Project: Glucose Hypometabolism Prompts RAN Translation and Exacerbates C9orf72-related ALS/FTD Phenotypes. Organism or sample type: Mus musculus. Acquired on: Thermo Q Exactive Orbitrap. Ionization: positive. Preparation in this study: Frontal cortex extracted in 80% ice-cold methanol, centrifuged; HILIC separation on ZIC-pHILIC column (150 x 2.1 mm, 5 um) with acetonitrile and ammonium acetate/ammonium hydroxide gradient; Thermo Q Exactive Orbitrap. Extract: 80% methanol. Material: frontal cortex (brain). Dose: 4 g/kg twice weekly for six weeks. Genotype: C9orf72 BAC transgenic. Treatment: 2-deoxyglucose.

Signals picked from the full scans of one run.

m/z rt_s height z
119.060 399 4.3e4 -
128.082 399 4.1e4 -
245.149 399 3.7e4 -
156.076 399 3.3e4 -
400.176 399 3.1e4 -
613.280 400 3.1e5 1
151.144 400 1.6e5 -
174.148 400 1.2e5 -
89.071 400 4.2e4 -
164.070 400 3.4e4 -
176.091 400 3.3e4 -
204.144 401 1.4e5 -
217.104 401 1.1e5 -
159.112 401 9.1e4 -
204.083 401 5.6e4 -
132.096 402 8.7e4 -
124.075 402 7.3e4 -
212.148 402 6.6e4 -
162.112 402 4.8e4 -
184.133 402 4.4e4 -
85.028 404 2.7e5 -
137.079 404 2.6e5 -
138.127 404 5.3e4 -
268.112 405 2.6e5 -
153.110 405 2.3e5 -
329.004 405 5.2e4 -
320.069 405 3.3e4 -
226.104 406 4.0e5 1
200.023 406 1.6e5 -
132.106 406 1.5e5 -
407.237 406 1.4e5 -
154.086 406 1.3e5 -
303.071 406 1.1e5 -
100.112 406 9.6e4 -
326.125 406 9.3e4 -
227.101 406 7.5e4 -
146.117 406 6.7e4 -
183.061 406 6.5e4 -
102.091 407 3.4e5 -
145.049 407 3.1e5 -
431.182 407 3.1e5 -
106.086 407 1.3e5 -
263.157 407 8.6e4 -
507.168 407 7.3e4 -
344.098 407 6.1e4 -
438.173 407 3.1e4 -
162.098 408 8.7e4 -
112.075 408 7.7e4 -
211.112 408 6.8e4 -
176.065 408 6.3e4 -
207.158 408 5.6e4 -
385.074 408 4.9e4 -
206.101 410 2.1e5 -
88.112 410 1.5e5 -
208.153 410 1.1e5 -
416.191 410 1.1e5 -
100.075 410 1.1e5 -
208.990 410 4.8e4 -
191.164 410 4.1e4 -
112.050 411 2.0e5 -
227.074 411 1.9e5 -
222.004 411 1.3e5 -
119.083 411 8.7e4 -
166.051 411 6.3e4 -
125.107 411 6.3e4 -
165.087 411 6.0e4 -
289.136 411 5.9e4 -
157.097 411 5.5e4 -
102.091 412 5.4e5 -
187.068 412 4.9e5 -
160.096 412 1.8e5 -
231.060 412 1.4e5 -
199.039 412 1.3e5 -
152.056 412 7.7e4 -
144.065 412 7.1e4 -
127.072 412 7.0e4 -
209.078 412 6.6e4 -
89.059 412 6.1e4 -
201.159 412 5.5e4 -
371.150 412 5.0e4 -
257.096 413 1.2e5 -
186.112 413 1.2e5 -
225.071 413 7.7e4 -
224.127 413 7.1e4 -
165.113 413 6.2e4 -
392.286 413 4.4e4 -
108.080 415 1.9e5 -
321.201 415 1.9e5 -
473.184 415 1.7e5 -
313.051 415 1.4e5 -
115.086 415 1.2e5 -
359.150 415 9.3e4 -
217.118 415 8.1e4 -
190.107 415 5.6e4 -
327.007 415 5.3e4 -
118.051 415 5.1e4 -
372.150 415 4.8e4 -
94.065 415 4.4e4 -
226.143 415 4.3e4 -
400.181 415 4.1e4 -
